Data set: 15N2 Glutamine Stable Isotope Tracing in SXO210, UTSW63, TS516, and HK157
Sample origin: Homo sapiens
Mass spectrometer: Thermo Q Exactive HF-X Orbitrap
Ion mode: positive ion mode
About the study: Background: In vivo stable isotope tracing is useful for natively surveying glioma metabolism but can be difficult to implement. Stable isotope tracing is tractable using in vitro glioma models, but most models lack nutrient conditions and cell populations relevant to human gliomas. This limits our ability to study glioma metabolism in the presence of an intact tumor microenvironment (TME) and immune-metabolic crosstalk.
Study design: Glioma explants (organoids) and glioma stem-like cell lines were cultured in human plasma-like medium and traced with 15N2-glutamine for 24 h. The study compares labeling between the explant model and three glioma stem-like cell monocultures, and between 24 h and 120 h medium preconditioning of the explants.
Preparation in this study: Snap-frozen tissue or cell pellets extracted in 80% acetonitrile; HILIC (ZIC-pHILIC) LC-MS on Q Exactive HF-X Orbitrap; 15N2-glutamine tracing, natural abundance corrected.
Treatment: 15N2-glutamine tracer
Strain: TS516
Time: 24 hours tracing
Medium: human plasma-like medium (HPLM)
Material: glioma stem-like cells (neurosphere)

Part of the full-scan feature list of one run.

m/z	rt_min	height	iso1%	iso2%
424.857	10.22	2.3e4	-	-
278.902	10.23	4.6e4	-	-
250.891	10.23	4.1e4	-	-
98.919	10.23	4.0e4	-	-
294.876	10.23	3.0e4	-	-
276.961	10.23	2.3e4	-	-
136.096	10.25	7.9e4	-	-
146.925	10.25	5.7e4	-	-
184.919	10.25	4.4e4	-	-
266.864	10.25	4.0e4	-	-
391.910	10.25	3.6e4	-	-
396.841	10.25	3.0e4	-	-
78.955	10.27	3.3e5	-	-
374.902	10.27	7.9e4	-	-
390.875	10.27	6.2e4	-	-
267.062	10.27	4.4e4	-	-
82.945	10.27	4.2e4	-	-
382.875	10.27	3.5e4	-	-
342.854	10.27	2.7e4	-	-
136.061	10.29	1.9e5	-	-
353.025	10.29	1.3e5	-	-
338.883	10.29	6.6e4	-	-
162.899	10.29	5.2e4	-	-
208.934	10.29	3.9e4	-	-
311.943	10.29	3.4e4	-	-
270.020	10.29	2.6e4	-	-
160.901	10.31	4.1e5	-	-
205.154	10.31	4.6e4	-	-
351.936	10.31	3.5e4	-	-
298.993	10.31	3.0e4	-	-
239.148	10.31	2.8e4	-	-
299.977	10.31	2.6e4	-	-
340.949	10.31	2.4e4	-	-
122.056	10.33	6.5e4	-	-
207.017	10.33	6.3e4	-	-
122.072	10.33	6.0e4	-	-
118.064	10.33	3.0e4	-	-
424.972	10.33	2.9e4	-	-
388.225	10.33	2.7e4	-	-
235.079	10.33	2.6e4	-	-
97.064	10.33	2.4e4	-	-
408.997	10.35	6.2e4	-	-
186.123	10.35	4.3e4	-	-
167.110	10.35	2.3e4	-	-
365.034	10.37	3.3e5	11	-
371.042	10.37	1.4e5	-	-
387.016	10.37	1.2e5	-	-
346.046	10.37	6.9e4	-	-
381.008	10.37	6.5e4	-	-
112.075	10.37	3.5e4	-	-
139.987	10.37	2.6e4	-	-
180.894	10.39	3.1e5	-	-
500.957	10.39	4.1e4	-	-
257.967	10.39	3.7e4	-	-
245.076	10.39	3.7e4	-	-
265.111	10.41	1.4e5	-	-
484.983	10.41	1.1e5	-	-
301.042	10.41	9.4e4	-	-
469.009	10.41	9.2e4	-	-
631.168	10.41	8.6e4	-	-
262.896	10.41	3.4e4	-	-
227.063	10.41	2.5e4	-	-
161.049	10.41	2.4e4	-	-
184.073	10.43	3.7e5	-	-
149.023	10.43	3.1e5	-	-
447.027	10.43	2.9e5	-	-
463.001	10.43	2.5e5	-	-
284.868	10.43	1.2e5	-	-
582.950	10.43	1.0e5	-	-
316.816	10.43	9.6e4	-	-
287.086	10.43	8.6e4	-	-
177.086	10.43	8.5e4	-	-
180.086	10.43	6.5e4	-	-
217.081	10.43	5.8e4	-	-
134.044	10.43	5.2e4	-	-
338.798	10.43	5.2e4	-	-
144.065	10.43	4.9e4	-	-
241.081	10.43	4.9e4	-	-
604.931	10.43	4.8e4	-	-
224.840	10.43	4.5e4	-	-
226.179	10.43	4.3e4	-	-
198.088	10.43	4.1e4	-	-
262.049	10.43	4.1e4	-	-
287.027	10.43	4.1e4	-	-
232.065	10.43	4.1e4	-	-
354.025	10.43	4.0e4	-	-
383.216	10.43	3.8e4	-	-
584.353	10.43	2.9e4	-	-
193.133	10.43	2.8e4	-	-
300.858	10.43	2.8e4	-	-
244.190	10.43	2.5e4	-	-
210.133	10.45	3.5e5	-	-
414.783	10.45	2.0e5	-	-
300.843	10.45	1.9e5	-	-
249.071	10.45	1.7e5	-	-
313.142	10.45	1.6e5	-	-
102.055	10.45	1.6e5	-	-
271.052	10.45	1.0e5	-	-
247.091	10.45	1.0e5	-	-
450.992	10.45	8.0e4	-	-
88.039	10.45	7.4e4	-	-
248.058	10.45	6.5e4	-	-
296.832	10.45	6.0e4	-	-
310.200	10.45	5.8e4	-	-
280.857	10.45	5.7e4	-	-
606.081	10.45	5.4e4	-	-
404.817	10.45	5.2e4	-	-
378.056	10.45	5.0e4	-	-
160.910	10.45	4.6e4	-	-
540.739	10.45	4.6e4	-	-
478.975	10.45	4.6e4	-	-
760.580	10.45	4.3e4	-	-
309.087	10.45	3.8e4	-	-
97.076	10.45	3.8e4	-	-
300.861	10.45	3.6e4	-	-
160.908	10.45	3.1e4	-	-
157.097	10.45	2.4e4	-	-
182.891	10.45	2.4e4	-	-
294.834	10.47	4.0e5	-	-
398.809	10.47	3.5e5	-	-
174.886	10.47	3.4e5	-	-
382.835	10.47	1.9e5	-	-
205.081	10.47	1.5e5	-	-
356.075	10.47	1.3e5	-	-
257.931	10.47	1.1e5	-	-
534.733	10.47	1.0e5	-	-
224.837	10.47	9.7e4	-	-
420.791	10.47	9.5e4	-	-
183.964	10.47	9.3e4	-	-
436.765	10.47	8.4e4	-	-
220.915	10.47	8.4e4	-	-
518.757	10.47	8.3e4	-	-
236.889	10.47	8.1e4	-	-
73.273	10.47	7.9e4	-	-
103.086	10.47	7.6e4	-	-
356.838	10.47	7.6e4	-	-
74.097	10.47	7.5e4	-	-
430.757	10.47	7.5e4	-	-
429.010	10.47	7.5e4	-	-
310.808	10.47	7.3e4	-	-
176.884	10.47	6.6e4	-	-
556.714	10.47	6.4e4	-	-
144.934	10.47	5.3e4	-	-
400.806	10.47	5.1e4	-	-
476.787	10.47	5.0e4	-	-
550.705	10.47	4.9e4	-	-
212.841	10.47	4.5e4	-	-
73.274	10.47	4.1e4	-	-
338.340	10.47	4.1e4	-	-
294.093	10.47	3.9e4	-	-
372.812	10.47	3.9e4	-	-
117.065	10.47	3.9e4	-	-
419.313	10.47	3.0e4	-	-
273.906	10.47	3.0e4	-	-
466.966	10.47	2.9e4	-	-
207.158	10.47	2.9e4	-	-
478.819	10.47	2.4e4	-	-
114.054	10.49	1.5e5	-	-
340.864	10.49	7.0e4	-	-
264.883	10.49	5.5e4	-	-
374.845	10.49	5.2e4	-	-
372.099	10.49	4.8e4	-	-
322.824	10.49	4.4e4	-	-
488.948	10.49	3.4e4	-	-
332.790	10.49	3.3e4	-	-
473.974	10.49	2.9e4	-	-
460.812	10.49	2.8e4	-	-
239.138	10.49	2.5e4	-	-
115.050	10.49	2.5e4	-	-
358.871	10.51	6.5e4	-	-
403.130	10.51	6.2e4	-	-
278.870	10.51	3.9e4	-	-
198.866	10.51	3.4e4	-	-
404.175	10.51	2.4e4	-	-
365.205	10.51	2.4e4	-	-
148.096	10.51	2.3e4	-	-
196.868	10.53	2.5e5	-	-
262.896	10.53	4.6e4	-	-
220.886	10.53	4.4e4	-	-
174.895	10.57	2.7e4	-	-
122.106	10.59	5.9e4	-	-
399.143	10.59	3.2e4	-	-
89.072	10.59	2.5e4	-	-
398.849	10.60	4.0e4	-	-
292.935	10.60	2.4e4	-	-
180.903	10.62	7.6e4	-	-
172.115	10.62	2.4e4	-	-
158.921	10.64	8.0e4	-	-
220.925	10.64	5.5e4	-	-
98.918	10.64	4.0e4	-	-
114.892	10.64	2.3e4	-	-
112.895	10.68	7.0e4	-	-
278.902	10.68	4.4e4	-	-
218.936	10.68	2.4e4	-	-
114.066	10.70	2.7e5	-	-
164.929	10.70	6.4e4	-	-
295.058	10.70	2.7e4	-	-
159.112	10.70	2.5e4	-	-
151.115	10.70	2.4e4	-	-
466.011	10.72	6.6e4	-	-
